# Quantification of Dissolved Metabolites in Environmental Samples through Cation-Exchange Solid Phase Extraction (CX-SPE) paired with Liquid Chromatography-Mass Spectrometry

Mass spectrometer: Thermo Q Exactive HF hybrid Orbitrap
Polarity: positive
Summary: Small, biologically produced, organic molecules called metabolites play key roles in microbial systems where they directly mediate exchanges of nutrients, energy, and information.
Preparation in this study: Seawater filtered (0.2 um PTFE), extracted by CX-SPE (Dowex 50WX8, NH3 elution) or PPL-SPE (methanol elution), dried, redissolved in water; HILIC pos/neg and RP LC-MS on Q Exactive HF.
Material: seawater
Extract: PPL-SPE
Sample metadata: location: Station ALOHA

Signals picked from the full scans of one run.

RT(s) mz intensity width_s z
202 371.229 2.2e4 22 -
203 220.170 2.1e4 8 -
203 67.030 1.7e4 9 -
203 255.207 2.0e4 10 -
204 93.045 1.1e5 59 -
204 140.054 3.0e4 41 -
204 447.161 2.8e4 38 -
204 411.260 2.5e4 39 -
204 386.181 2.4e4 18 -
204 282.155 2.1e4 6 -
204 145.097 1.9e4 7 -
205 115.123 4.8e4 279 -
205 86.097 3.5e4 40 -
205 132.056 2.3e4 32 -
205 108.056 2.1e4 8 -
206 150.113 3.1e4 29 -
206 151.073 3.0e4 23 -
206 252.049 2.8e4 39 -
206 121.029 2.6e4 42 -
206 281.113 2.3e4 7 -
206 82.066 1.8e4 7 -
207 224.100 2.7e4 40 -
207 271.116 2.3e4 33 -
207 358.234 2.1e4 14 -
207 203.103 2.1e4 17 -
207 297.145 2.1e4 35 -
207 422.203 2.0e4 7 -
208 172.133 2.7e4 32 -
209 144.138 8.5e4 33 -
209 217.118 3.2e4 55 -
209 484.058 2.2e4 28 -
209 119.086 2.2e4 16 -
209 262.129 2.1e4 9 -
209 213.160 1.8e4 7 -
209 67.030 1.8e4 8 -
210 512.504 3.1e4 152 -
210 578.274 2.7e4 26 -
210 388.196 2.5e4 13 -
210 315.156 2.5e4 18 -
210 91.042 2.2e4 19 -
210 371.327 2.0e4 8 -
211 124.112 3.5e4 37 -
211 680.480 2.9e4 50 -
211 209.129 2.8e4 253 -
211 226.122 2.7e4 15 -
211 370.186 2.3e4 31 -
211 139.018 2.2e4 14 -
211 209.092 2.1e4 10 -
211 480.123 2.0e4 13 -
211 156.138 1.9e4 9 -
211 126.055 1.7e4 8 -
212 195.088 2.9e4 55 -
212 210.149 2.8e4 37 -
213 261.095 2.3e4 19 -
213 151.033 2.2e4 24 -
214 158.190 2.5e4 16 -
214 235.108 2.4e4 5 -
214 172.153 2.2e4 22 -
214 227.103 1.8e4 7 -
215 125.079 6.2e4 20 -
215 283.165 2.0e4 13 -
216 479.118 1.1e5 17 -
216 261.144 7.9e4 46 -
216 97.084 4.1e4 14 -
216 262.144 2.5e4 22 -
216 217.107 2.2e4 13 -
216 318.155 2.1e4 19 -
217 170.100 1.4e5 20 -
217 192.115 3.5e4 35 -
217 139.073 2.9e4 11 -
217 158.097 2.9e4 113 -
217 265.118 2.5e4 67 -
217 355.102 2.4e4 44 -
217 144.928 2.2e4 13 -
217 221.129 2.2e4 32 -
217 108.056 2.0e4 29 -
217 61.062 1.9e4 8 -
218 139.098 2.4e4 20 -
218 240.123 2.4e4 19 -
218 146.081 2.0e4 10 -
218 288.290 5.0e4 324 -
218 108.081 2.3e4 31 -
218 177.113 2.0e4 7 -
218 121.076 1.9e4 7 -
218 194.129 1.9e4 14 -
218 358.234 1.8e4 6 -
218 219.134 1.7e4 6 -
219 185.092 2.4e4 41 -
219 295.129 2.3e4 92 -
219 410.183 2.3e4 32 -
219 168.113 2.3e4 11 -
219 204.124 2.1e4 18 -
219 331.202 2.0e4 10 -
221 154.080 1.2e5 14 -
221 412.993 1.9e4 16 -
222 172.091 1.6e5 10 -
222 87.045 2.2e4 18 -
222 150.091 2.1e4 17 -
222 371.327 1.7e4 11 -
223 173.100 1.0e5 8 -
223 245.113 3.8e4 41 -
223 174.107 3.1e4 6 -
223 271.129 2.7e4 41 -
223 174.033 2.6e4 8 -
223 191.092 2.6e4 19 -
223 253.118 2.5e4 54 -
223 170.081 2.4e4 23 -
223 168.065 2.1e4 8 -
223 506.206 2.0e4 8 -
223 139.018 1.9e4 10 -
223 371.229 1.9e4 5 -
224 341.104 8.2e4 165 -
224 126.055 3.0e4 11 -
224 113.060 2.9e4 64 -
224 145.076 2.1e4 16 -
224 181.033 1.9e4 11 -
225 175.098 2.7e4 22 -
225 197.092 1.9e4 15 -
225 82.945 1.8e4 6 -
226 229.097 1.3e5 9 -
226 180.088 2.6e4 13 -
226 241.119 2.5e4 53 -
226 297.145 2.4e4 24 -
226 168.102 2.2e4 8 -
226 311.124 1.8e4 9 -
227 226.128 9.6e4 13 -
227 210.106 2.9e4 11 -
227 410.374 2.2e4 10 -
227 267.155 2.0e4 9 -
227 217.107 1.7e4 7 -
228 154.086 9.3e4 41 -
228 231.084 3.1e4 20 -
228 310.129 2.4e4 5 -
228 251.139 2.4e4 43 -
228 302.138 2.3e4 20 -
228 245.079 2.1e4 24 -
228 219.113 1.7e4 9 -
229 89.060 2.3e4 8 -
230 211.295 2.8e4 55 -
230 178.086 2.6e4 36 -
230 137.082 2.4e4 8 -
230 357.967 2.3e4 8 -
230 210.185 2.2e4 22 -
230 374.181 2.0e4 9 -
230 330.154 1.9e4 7 -
231 111.044 4.2e4 28 -
231 407.050 3.0e4 252 -
231 238.108 2.6e4 39 -
231 67.030 2.4e4 68 -
231 61.048 2.3e4 13 -
231 289.249 1.7e4 17 -
232 116.071 7.0e4 25 -
232 294.952 5.4e4 247 -
232 208.097 4.4e4 137 -
232 291.134 3.8e4 47 -
232 244.133 3.3e4 155 -
232 214.180 3.3e4 25 -
232 224.092 2.6e4 97 -
232 149.060 2.6e4 5 -
232 227.183 2.3e4 13 -
232 313.142 2.2e4 17 -
232 215.139 2.2e4 8 -
232 131.082 2.1e4 19 -
232 163.123 2.0e4 9 -
232 109.102 2.0e4 20 -
232 85.040 2.0e4 12 -
233 110.097 1.3e5 5 -
233 244.264 4.3e4 13 -
233 206.118 3.2e4 81 -
233 243.134 2.8e4 65 -
233 331.202 2.4e4 15 -
233 161.096 2.4e4 36 -
233 383.133 2.3e4 15 -
234 339.345 1.2e5 278 -
234 145.097 6.5e4 21 -
234 315.301 5.1e4 15 -
234 456.281 4.5e4 17 -
234 562.343 3.3e4 10 -
234 170.118 3.0e4 63 -
234 222.134 2.8e4 6 -
234 184.133 2.8e4 7 -
234 144.928 2.3e4 8 -
234 196.133 2.2e4 10 -
234 386.181 2.0e4 25 -
234 283.165 2.0e4 25 -
234 140.107 1.9e4 15 -
234 193.159 1.7e4 11 -
235 144.175 4.3e4 7 -
235 216.880 3.6e4 5 -
235 173.092 3.2e4 26 -
235 198.185 2.7e4 75 -
235 259.129 1.7e4 10 -
235 230.248 1.0e5 22 -
235 474.291 9.9e4 10 1
235 518.317 5.8e4 11 -
235 297.181 4.6e4 10 -
235 416.021 3.3e4 40 -
235 180.066 3.3e4 20 -
235 335.146 2.9e4 10 -
235 316.175 2.5e4 33 -
